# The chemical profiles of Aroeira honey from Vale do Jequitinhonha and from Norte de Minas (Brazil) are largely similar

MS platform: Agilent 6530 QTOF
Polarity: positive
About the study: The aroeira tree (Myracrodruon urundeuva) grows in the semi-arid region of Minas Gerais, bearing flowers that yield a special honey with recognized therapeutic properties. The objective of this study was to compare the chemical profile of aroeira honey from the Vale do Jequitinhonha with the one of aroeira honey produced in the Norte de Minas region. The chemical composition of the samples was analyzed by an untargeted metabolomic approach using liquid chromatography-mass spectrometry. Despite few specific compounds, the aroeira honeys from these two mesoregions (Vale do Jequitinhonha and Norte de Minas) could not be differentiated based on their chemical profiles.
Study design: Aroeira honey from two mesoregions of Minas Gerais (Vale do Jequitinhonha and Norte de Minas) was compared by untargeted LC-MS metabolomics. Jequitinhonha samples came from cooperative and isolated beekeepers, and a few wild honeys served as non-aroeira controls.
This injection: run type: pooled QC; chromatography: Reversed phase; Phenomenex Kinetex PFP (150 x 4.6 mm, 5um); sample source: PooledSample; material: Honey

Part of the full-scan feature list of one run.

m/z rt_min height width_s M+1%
126.965 11.31 1.2e3 4 -
365.106 11.32 1.7e3 8 -
153.129 11.32 1.5e3 9 -
211.063 11.32 1.4e3 9 -
273.103 11.32 1.4e3 5 -
227.131 11.32 1.1e3 5 -
271.112 11.32 1.1e3 10 -
371.147 11.33 3.5e3 3 -
267.115 11.33 2.9e3 9 31
307.115 11.33 1.6e3 10 -
289.127 11.33 1.3e3 6 -
116.931 11.33 1.1e3 16 -
401.206 11.33 4.0e3 4 32
343.142 11.33 1.6e3 6 -
417.147 11.33 1.5e3 2 -
211.131 11.33 1.5e3 4 -
441.798 11.33 1.1e3 3 -
362.190 11.34 4.1e3 4 32
273.099 11.34 1.6e3 14 -
271.151 11.34 1.4e3 7 -
151.074 11.34 1.3e3 12 -
217.049 11.34 1.2e3 3 -
403.137 11.34 1.1e3 4 -
299.107 11.35 1.6e3 7 -
338.341 11.35 1.2e3 5 -
311.140 11.36 2.1e3 9 -
261.131 11.36 1.9e3 15 -
701.394 11.36 1.7e3 4 -
141.091 11.36 1.4e3 7 -
300.086 11.36 1.2e3 4 -
339.135 11.36 1.1e3 7 -
122.128 11.37 1.7e3 4 -
417.205 11.37 1.2e3 3 -
165.128 11.38 1.2e3 2 -
116.976 11.38 1.2e3 7 -
297.239 11.39 2.8e3 8 -
151.110 11.39 2.6e3 4 -
209.153 11.39 1.6e3 4 -
239.086 11.39 1.5e3 8 -
262.975 11.39 1.3e3 7 -
317.113 11.39 1.2e3 6 -
191.141 11.39 1.1e3 9 -
277.096 11.39 1.1e3 4 -
329.169 11.39 3.9e3 8 29
315.155 11.39 3.4e3 7 -
597.307 11.39 3.3e3 4 28
367.066 11.39 3.1e3 24 -
409.160 11.39 3.0e3 6 31
136.111 11.39 2.2e3 43 -
245.079 11.39 1.6e3 7 -
209.112 11.39 1.2e3 3 -
134.894 11.39 1.2e3 8 -
420.201 11.40 2.6e3 5 -
265.041 11.40 2.2e3 4 -
252.061 11.40 2.0e3 4 -
363.114 11.40 2.0e3 11 -
347.168 11.40 1.7e3 6 -
369.063 11.40 1.6e3 19 -
324.974 11.40 1.6e3 5 -
287.146 11.40 1.4e3 4 -
223.063 11.40 1.3e3 15 -
332.139 11.40 1.3e3 14 -
249.073 11.40 1.3e3 4 -
271.087 11.40 1.2e3 4 -
581.106 11.40 1.2e3 3 -
194.996 11.40 1.1e3 5 -
249.145 11.40 1.1e3 5 -
387.052 11.41 4.4e3 4 -
264.054 11.41 3.5e3 5 -
108.056 11.41 3.4e3 5 -
210.968 11.41 3.3e3 5 -
220.026 11.41 2.9e3 5 -
178.999 11.41 2.8e3 4 -
193.015 11.41 2.8e3 6 -
177.992 11.41 2.7e3 3 -
191.000 11.41 2.5e3 4 -
221.066 11.41 2.3e3 5 -
377.089 11.41 2.1e3 4 -
232.065 11.41 2.1e3 5 -
483.169 11.41 2.0e3 5 -
521.168 11.41 2.0e3 4 -
575.089 11.41 1.9e3 3 -
385.079 11.41 1.7e3 5 -
209.008 11.41 1.7e3 5 -
186.043 11.41 1.7e3 3 -
227.014 11.41 1.7e3 3 -
467.188 11.41 1.4e3 7 -
147.983 11.41 1.4e3 4 -
384.191 11.41 1.4e3 9 -
455.031 11.41 1.3e3 5 -
213.044 11.41 1.2e3 5 -
202.009 11.41 1.2e3 4 -
106.040 11.41 1.1e3 4 -
223.024 11.41 1.1e3 5 -
231.067 11.42 3.9e3 4 -
130.064 11.42 3.9e3 5 -
393.296 11.42 3.7e3 19 -
255.116 11.42 2.7e3 5 -
309.121 11.42 2.5e3 5 -
367.141 11.42 2.5e3 5 -
375.074 11.42 1.9e3 3 -
237.038 11.42 1.9e3 5 -
273.002 11.42 1.8e3 4 -
163.004 11.42 1.6e3 5 -
398.119 11.42 1.6e3 4 -
313.173 11.42 1.5e3 4 -
369.099 11.42 1.5e3 3 -
247.085 11.42 1.5e3 7 -
163.120 11.42 1.2e3 21 -
211.091 11.42 1.2e3 8 -
261.039 11.42 1.1e3 5 -
361.101 11.42 1.1e3 6 -
256.094 11.42 1.1e3 4 -
225.015 11.43 3.0e3 5 -
385.083 11.43 1.9e3 5 -
287.016 11.43 1.8e3 5 -
365.102 11.43 1.8e3 3 -
136.074 11.43 1.7e3 6 -
234.149 11.43 1.5e3 15 -
217.102 11.43 1.5e3 5 -
243.060 11.43 1.4e3 3 -
164.929 11.43 1.4e3 6 -
240.993 11.43 1.2e3 6 -
432.159 11.43 1.1e3 5 -
233.069 11.43 1.1e3 4 -
321.125 11.43 1.1e3 4 -
254.111 11.44 3.2e3 4 -
427.100 11.44 2.4e3 8 -
235.095 11.44 2.3e3 5 -
107.048 11.44 2.2e3 6 -
488.272 11.44 1.9e3 4 -
255.086 11.44 1.7e3 6 -
943.994 11.44 1.6e3 6 -
105.033 11.44 1.4e3 51 -
425.209 11.44 1.3e3 12 -
189.042 11.44 1.3e3 3 -
403.187 11.44 1.2e3 6 -
401.163 11.44 1.1e3 7 -
133.099 11.44 2.1e3 7 -
159.081 11.44 1.7e3 11 -
353.301 11.44 1.6e3 17 -
174.090 11.44 1.5e3 6 -
179.070 11.44 1.2e3 11 -
133.061 11.44 1.1e3 5 -
361.152 11.44 1.1e3 8 -
247.129 11.45 2.6e3 7 -
263.088 11.45 1.5e3 6 -
383.195 11.45 1.3e3 3 -
317.119 11.45 1.2e3 9 -
313.178 11.45 1.2e3 12 -
207.027 11.45 1.2e3 2 -
137.096 11.46 2.4e3 5 -
270.086 11.46 1.8e3 3 -
207.135 11.46 1.4e3 12 -
349.184 11.46 1.2e3 10 -
287.151 11.46 1.2e3 4 -
139.073 11.47 1.5e3 3 -
279.159 11.48 1.3e3 3 -
230.011 11.49 2.2e3 4 -
144.043 11.50 2.7e3 5 -
288.194 11.50 1.6e3 8 -
395.197 11.50 1.6e3 8 -
152.901 11.50 1.3e3 7 -
150.126 11.50 2.2e3 8 -
305.157 11.50 1.3e3 4 -
120.951 11.50 1.3e3 5 -
112.956 11.50 1.2e3 6 -
283.143 11.51 4.1e3 6 -
163.074 11.51 2.4e3 9 -
172.037 11.51 1.9e3 7 -
384.703 11.51 1.6e3 4 -
374.147 11.51 1.3e3 3 -
150.124 11.52 2.3e3 10 -
102.126 11.52 2.2e3 23 -
381.193 11.52 1.3e3 2 -
313.174 11.52 1.1e3 8 -
267.116 11.53 3.2e3 8 -
263.153 11.53 2.0e3 4 -
351.142 11.53 1.1e3 7 -
331.105 11.54 3.5e3 5 -
384.202 11.54 3.2e3 5 -
348.086 11.54 1.7e3 27 -
745.420 11.54 1.4e3 4 -
375.132 11.54 1.3e3 5 -
133.047 11.54 1.3e3 6 -
149.095 11.54 1.3e3 4 -
127.072 11.54 1.1e3 7 -
355.171 11.55 2.7e3 7 25
171.147 11.55 2.4e3 6 -
109.075 11.55 2.2e3 24 -
150.111 11.55 1.9e3 12 -
132.079 11.55 1.5e3 6 -
441.296 11.55 1.4e3 25 -
377.149 11.55 1.4e3 6 -
410.174 11.55 1.2e3 5 -
331.170 11.55 1.2e3 6 -
339.136 11.55 1.2e3 6 -
436.187 11.55 1.1e3 5 -
296.129 11.55 2.9e3 4 -
153.020 11.55 2.3e3 5 -
261.132 11.55 1.8e3 9 -
389.108 11.55 1.6e3 5 -
282.111 11.55 1.6e3 5 -
303.143 11.55 1.4e3 2 -
392.182 11.55 1.3e3 3 -
245.030 11.55 1.2e3 7 -
295.112 11.55 1.1e3 5 -
137.096 11.55 1.1e3 4 -
235.091 11.56 2.3e3 7 -
365.106 11.56 1.9e3 12 -
336.118 11.56 1.8e3 4 -
153.091 11.56 1.7e3 9 -
505.209 11.56 1.5e3 5 -
339.227 11.56 1.5e3 3 -
297.123 11.56 1.4e3 6 -
195.107 11.56 1.3e3 4 -
481.111 11.56 1.2e3 4 -
143.061 11.56 1.2e3 18 -
253.142 11.56 1.1e3 5 -
281.045 11.56 1.1e3 20 -
193.069 11.57 3.9e3 7 -
333.153 11.57 3.7e3 8 -
387.191 11.57 2.9e3 6 33
212.088 11.57 2.2e3 6 -
135.079 11.57 2.2e3 8 -
240.136 11.57 2.2e3 7 -
171.099 11.57 2.0e3 6 -
407.120 11.57 2.0e3 8 -
513.143 11.57 2.0e3 4 -
213.080 11.57 1.8e3 7 -
465.140 11.57 1.3e3 4 -
281.135 11.57 1.3e3 6 -
535.119 11.57 1.2e3 4 -
431.136 11.58 4.6e3 4 25
421.169 11.58 4.4e3 5 32
387.187 11.58 4.1e3 5 24
603.267 11.58 3.8e3 3 28
625.249 11.58 3.1e3 3 44
395.202 11.58 2.7e3 5 -
185.116 11.58 2.7e3 6 -
153.088 11.58 2.2e3 5 -
157.121 11.58 2.0e3 6 -
459.127 11.58 1.9e3 5 -
279.085 11.58 1.8e3 7 -
252.106 11.58 1.7e3 7 -
224.142 11.58 1.5e3 7 -
279.114 11.58 1.5e3 7 -
419.169 11.58 1.2e3 5 -
411.170 11.58 1.2e3 5 -
142.946 11.58 1.2e3 4 -
162.111 11.58 1.1e3 14 -
179.070 11.58 1.1e3 6 -
325.035 11.59 3.5e3 6 -
255.056 11.59 3.4e3 5 -
249.039 11.59 3.4e3 6 -
393.187 11.59 2.0e3 4 -
347.015 11.59 1.5e3 4 -
271.115 11.59 1.2e3 6 -
128.949 11.59 1.2e3 12 -
339.132 11.59 1.1e3 7 -
359.216 11.59 1.1e3 4 -
241.120 11.60 3.1e3 4 -
361.111 11.60 1.9e3 4 -
251.123 11.60 1.3e3 9 -
295.142 11.60 1.3e3 5 -
367.134 11.60 1.1e3 4 -
164.928 11.60 1.1e3 17 -
478.167 11.60 1.4e3 6 -
137.059 11.60 1.2e3 3 -
423.169 11.60 1.1e3 6 -
231.053 11.60 1.1e3 10 -
257.128 11.61 3.0e3 5 -
641.334 11.61 2.0e3 5 -
281.098 11.61 2.0e3 7 -
297.111 11.61 1.2e3 5 -
153.136 11.61 1.1e3 12 -
267.114 11.63 3.8e3 7 -
229.141 11.63 2.6e3 4 -
132.100 11.63 1.6e3 26 -
112.953 11.63 1.3e3 12 -
121.063 11.64 3.3e3 12 -
109.072 11.64 2.2e3 4 -
237.104 11.64 1.3e3 9 -
152.902 11.64 1.1e3 22 -
263.123 11.65 1.7e3 8 -
289.092 11.65 1.1e3 7 -
335.102 11.66 3.8e3 42 -
415.158 11.66 1.8e3 2 -
217.105 11.66 1.5e3 12 -
227.124 11.66 3.1e3 5 -
532.295 11.66 2.0e3 5 31
181.053 11.66 1.8e3 8 -
412.173 11.66 1.4e3 4 -
365.103 11.66 1.3e3 5 -
119.084 11.66 1.3e3 17 -
239.087 11.66 1.2e3 9 -
116.974 11.66 1.1e3 42 -
109.100 11.67 4.4e3 7 14
337.116 11.67 2.7e3 5 -
133.099 11.67 1.7e3 7 -
191.102 11.67 1.4e3 8 -
336.101 11.67 1.3e3 3 -
277.132 11.68 4.2e3 6 -
261.102 11.68 3.0e3 6 27
335.147 11.68 1.2e3 4 -
361.149 11.68 1.1e3 4 -
268.064 11.69 1.8e3 21 -
280.151 11.69 1.5e3 4 -
223.093 11.69 1.2e3 5 -
446.172 11.69 1.2e3 4 -
127.072 11.69 1.1e3 5 -
373.182 11.70 3.2e3 9 -
406.216 11.70 3.0e3 4 53
410.149 11.70 2.7e3 5 -
479.186 11.70 1.8e3 5 -
317.117 11.70 1.4e3 9 -
273.092 11.70 1.3e3 7 -
137.096 11.70 1.2e3 6 -
104.106 11.70 1.1e3 7 -
243.118 11.71 2.6e3 7 -
318.124 11.71 2.4e3 3 -
450.210 11.71 1.9e3 6 35
223.129 11.71 1.6e3 8 -
349.099 11.71 1.5e3 5 -
411.151 11.71 1.4e3 4 -
241.120 11.71 1.3e3 8 -
240.135 11.71 1.3e3 2 -
133.048 11.71 1.2e3 7 -
179.141 11.71 1.2e3 21 -
335.140 11.71 1.4e3 2 -
446.796 11.71 1.4e3 33 -
286.142 11.71 1.3e3 5 -
120.951 11.71 1.3e3 11 -
143.062 11.71 1.2e3 16 -
126.966 11.71 1.2e3 21 -
234.149 11.71 1.2e3 5 -
111.087 11.72 1.1e3 10 -
283.096 11.72 1.1e3 5 -
336.106 11.72 1.1e3 23 -
349.183 11.72 1.1e3 5 -
323.088 11.72 1.1e3 4 -
108.079 11.73 4.3e3 94 -
261.128 11.73 2.2e3 20 -
150.118 11.73 1.9e3 9 -
455.181 11.73 1.9e3 16 -
207.031 11.73 1.1e3 16 -
307.108 11.74 1.5e3 5 -
136.074 11.74 1.2e3 19 -
128.142 11.74 1.2e3 7 -
307.144 11.74 1.2e3 3 -
130.064 11.75 3.3e3 5 -
223.063 11.75 1.1e3 19 -
247.127 11.76 2.2e3 5 -
305.153 11.76 1.7e3 15 -
239.123 11.76 1.2e3 17 -
344.150 11.77 1.9e3 5 -
307.110 11.77 1.4e3 19 -
279.118 11.77 1.2e3 9 -
303.148 11.77 1.1e3 7 -
393.114 11.77 4.0e3 5 -
449.792 11.77 1.3e3 3 -
288.977 11.78 4.7e3 5 -
232.025 11.78 2.0e3 6 -
211.063 11.78 2.0e3 3 -
245.078 11.78 1.7e3 15 -
685.360 11.78 1.4e3 4 -
107.048 11.79 4.2e3 4 -
379.106 11.79 3.6e3 4 -
328.074 11.79 3.5e3 3 -
237.109 11.79 2.9e3 5 -
363.119 11.79 2.7e3 4 40
194.972 11.79 2.6e3 5 -
249.040 11.79 2.4e3 4 -
233.072 11.79 2.3e3 4 -
235.062 11.79 2.1e3 4 -
331.171 11.79 1.7e3 12 -
287.144 11.79 1.7e3 14 -
365.029 11.79 1.5e3 3 -
105.042 11.79 1.5e3 7 -
272.999 11.79 1.5e3 3 -
311.109 11.79 1.4e3 6 -
402.086 11.79 1.4e3 3 -
227.125 11.79 1.3e3 5 -
362.102 11.79 1.2e3 6 -
161.094 11.79 1.1e3 7 -
250.038 11.80 4.0e3 5 -
234.060 11.80 4.0e3 4 -
291.194 11.80 3.4e3 11 24
175.023 11.80 3.1e3 4 -
469.153 11.80 2.4e3 5 -
217.051 11.80 2.4e3 6 -
221.028 11.80 1.9e3 4 -
355.171 11.80 1.8e3 7 -
248.959 11.80 1.8e3 4 -
234.204 11.80 1.4e3 3 -
325.119 11.80 1.3e3 7 -
415.162 11.80 1.2e3 4 -
263.239 11.80 1.1e3 4 -
361.148 11.80 1.1e3 4 -
137.094 11.80 1.1e3 5 -
